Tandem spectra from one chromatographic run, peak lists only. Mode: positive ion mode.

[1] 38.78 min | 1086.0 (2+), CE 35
mz 893.4 abund 5
mz 946.5 abund 8
mz 947.7 abund 4
mz 964.5 abund 93
mz 1039.6 abund 4
mz 1042.6 abund 4
mz 1048.5 abund 8
mz 1049.9 abund 3
mz 1052.9 abund 4
mz 1054.9 abund 8
mz 1059.7 abund 3
mz 1064.6 abund 5
mz 1068.1 abund 30
mz 1069.1 abund 12
mz 1073.6 abund 3
mz 1189.6 abund 24
mz 1190.6 abund 16
mz 1207.5 abund 100
mz 1208.4 abund 4
mz 1242.7 abund 9
mz 1278.6 abund 7
mz 1467.6 abund 4
mz 1595.8 abund 3
mz 1676.8 abund 4
mz 1694.5 abund 8

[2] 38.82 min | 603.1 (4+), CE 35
mz 237.1 abund 6
mz 265.0 abund 3
mz 523.5 abund 3
mz 572.6 abund 7
mz 579.9 abund 7
mz 580.6 abund 3
mz 654.0 abund 4
mz 710.3 abund 18
mz 716.0 abund 100

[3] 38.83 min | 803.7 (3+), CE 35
mz 312.1 abund 12
mz 425.3 abund 11
mz 523.5 abund 15
mz 553.4 abund 30
mz 580.2 abund 14
mz 682.4 abund 63
mz 683.5 abund 17
mz 710.5 abund 20
mz 716.1 abund 100
mz 789.4 abund 14
mz 795.6 abund 33
mz 858.0 abund 13
mz 858.6 abund 13
mz 915.5 abund 19
mz 916.3 abund 18
mz 958.7 abund 31
mz 971.8 abund 16
mz 980.3 abund 42
mz 1045.6 abund 63
mz 1046.6 abund 34
mz 1065.0 abund 15
mz 1073.1 abund 43
mz 1073.8 abund 75
mz 1118.1 abund 25
mz 1118.8 abund 36
mz 1158.8 abund 16
mz 1251.5 abund 17
mz 1364.6 abund 14

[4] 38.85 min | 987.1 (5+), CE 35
mz 848.1 abund 9
mz 911.3 abund 14
mz 928.0 abund 22
mz 932.4 abund 87
mz 946.6 abund 5
mz 967.6 abund 12
mz 968.3 abund 15
mz 969.4 abund 6
mz 970.4 abund 7
mz 1013.6 abund 18
mz 1051.2 abund 11
mz 1076.5 abund 6
mz 1079.9 abund 13
mz 1080.6 abund 32
mz 1094.4 abund 5
mz 1112.9 abund 6
mz 1113.6 abund 13
mz 1124.9 abund 6
mz 1156.0 abund 5
mz 1189.5 abund 10
mz 1190.6 abund 11
mz 1207.0 abund 5
mz 1207.6 abund 14
mz 1208.6 abund 6
mz 1236.7 abund 12
mz 1237.3 abund 6
mz 1242.3 abund 25
mz 1243.0 abund 100

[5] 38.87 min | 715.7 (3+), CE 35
mz 312.2 abund 24
mz 480.0 abund 16
mz 523.4 abund 25
mz 553.4 abund 45
mz 579.7 abund 14
mz 611.0 abund 26
mz 682.4 abund 100
mz 683.5 abund 23
mz 698.3 abund 18
mz 703.9 abund 16
mz 704.5 abund 56
mz 795.6 abund 52
mz 796.6 abund 16
mz 858.1 abund 16
mz 858.7 abund 19
mz 907.2 abund 20
mz 915.6 abund 54
mz 916.2 abund 57
mz 958.6 abund 31
mz 959.6 abund 14
mz 970.5 abund 17
mz 977.9 abund 19
mz 980.8 abund 17
mz 986.4 abund 70
mz 987.4 abund 31
mz 1045.6 abund 55
mz 1046.7 abund 30
mz 1100.6 abund 18

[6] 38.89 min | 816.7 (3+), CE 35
mz 437.2 abund 7
mz 455.3 abund 3
mz 520.3 abund 5
mz 535.4 abund 6
mz 550.3 abund 5
mz 662.0 abund 21
mz 679.3 abund 6
mz 697.3 abund 7
mz 719.1 abund 17
mz 736.2 abund 4
mz 776.7 abund 43
mz 792.3 abund 4
mz 798.5 abund 3
mz 802.9 abund 3
mz 803.5 abund 5
mz 804.7 abund 5
mz 876.7 abund 32
mz 879.3 abund 5
mz 897.3 abund 4
mz 931.9 abund 6
mz 932.6 abund 6
mz 941.2 abund 66
mz 965.3 abund 4
mz 997.8 abund 100
mz 1047.1 abund 15
mz 1047.7 abund 9
mz 1103.8 abund 12

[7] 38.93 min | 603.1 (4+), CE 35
mz 237.1 abund 6
mz 265.0 abund 3
mz 572.5 abund 5
mz 580.1 abund 9
mz 710.2 abund 20
mz 716.1 abund 100
mz 770.5 abund 3

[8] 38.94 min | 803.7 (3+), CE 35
mz 523.5 abund 15
mz 553.4 abund 30
mz 580.2 abund 13
mz 682.4 abund 55
mz 683.4 abund 21
mz 709.9 abund 17
mz 716.1 abund 100
mz 785.3 abund 16
mz 786.4 abund 13
mz 789.6 abund 15
mz 792.4 abund 13
mz 795.6 abund 25
mz 858.0 abund 15
mz 915.8 abund 35
mz 958.6 abund 23
mz 971.8 abund 15
mz 980.1 abund 22
mz 980.7 abund 18
mz 1045.6 abund 58
mz 1046.6 abund 29
mz 1064.8 abund 17
mz 1073.4 abund 86
mz 1074.2 abund 28
mz 1118.4 abund 47
mz 1158.6 abund 13
mz 1159.7 abund 14
mz 1251.6 abund 21
mz 1364.6 abund 13

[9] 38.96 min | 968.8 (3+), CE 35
mz 550.2 abund 44
mz 735.3 abund 22
mz 744.2 abund 100
mz 776.6 abund 14
mz 779.5 abund 25
mz 886.4 abund 18
mz 936.9 abund 15
mz 937.7 abund 19
mz 942.1 abund 21
mz 945.4 abund 17
mz 946.5 abund 15
mz 950.4 abund 32
mz 951.5 abund 27
mz 1010.1 abund 12
mz 1116.6 abund 15
mz 1121.6 abund 39
mz 1122.4 abund 11
mz 1169.3 abund 18
mz 1178.0 abund 35
mz 1178.8 abund 15
mz 1204.9 abund 24
mz 1215.6 abund 15
mz 1235.1 abund 10
mz 1346.3 abund 12
mz 1401.6 abund 16
mz 1418.1 abund 12
mz 1418.7 abund 69
mz 1419.7 abund 12

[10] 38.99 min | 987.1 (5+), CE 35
mz 848.1 abund 7
mz 911.2 abund 8
mz 927.6 abund 18
mz 928.4 abund 7
mz 930.2 abund 6
mz 932.3 abund 100
mz 965.1 abund 9
mz 967.7 abund 16
mz 968.9 abund 23
mz 969.8 abund 15
mz 970.7 abund 21
mz 1013.4 abund 13
mz 1051.2 abund 16
mz 1080.2 abund 41
mz 1113.3 abund 16
mz 1181.2 abund 8
mz 1189.6 abund 10
mz 1190.6 abund 7
mz 1198.5 abund 8
mz 1200.7 abund 9
mz 1201.4 abund 22
mz 1204.9 abund 7
mz 1207.5 abund 17
mz 1208.6 abund 8
mz 1236.5 abund 13
mz 1237.3 abund 16
mz 1242.6 abund 94
mz 1243.3 abund 33

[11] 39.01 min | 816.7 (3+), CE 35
mz 437.1 abund 7
mz 455.2 abund 3
mz 520.4 abund 6
mz 535.4 abund 6
mz 550.3 abund 6
mz 568.3 abund 3
mz 662.1 abund 23
mz 679.4 abund 6
mz 697.4 abund 6
mz 718.9 abund 12
mz 719.5 abund 5
mz 776.7 abund 46
mz 792.4 abund 5
mz 799.4 abund 3
mz 803.4 abund 8
mz 804.7 abund 6
mz 876.7 abund 33
mz 879.6 abund 3
mz 897.5 abund 6
mz 932.3 abund 11
mz 941.2 abund 61
mz 965.2 abund 5
mz 997.8 abund 100
mz 1047.3 abund 26
mz 1103.6 abund 7
mz 1104.2 abund 5
mz 1126.5 abund 4

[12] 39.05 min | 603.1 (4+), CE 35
mz 237.1 abund 6
mz 265.0 abund 3
mz 523.5 abund 4
mz 572.6 abund 8
mz 580.1 abund 9
mz 653.9 abund 5
mz 710.2 abund 21
mz 716.0 abund 100

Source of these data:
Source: Homo sapiens
Instrument: Thermo LTQ XL
Preparation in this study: Sweat pooled, frozen, lyophilized; SDS-PAGE in 2 gels (175 ug peptides or 2 ug protein), slices excised, in-gel digested, reversed-phase nanoLC-MS/MS (Easy-Spray PepMap) on LTQ XL.
Sample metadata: method: gel loaded with 2ug_Protein; fraction: gel slice D; material: sweat; treatment: exercise on treadmill
Data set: The in-gel proteomic characterization of exercise-induced sweat - (part III)
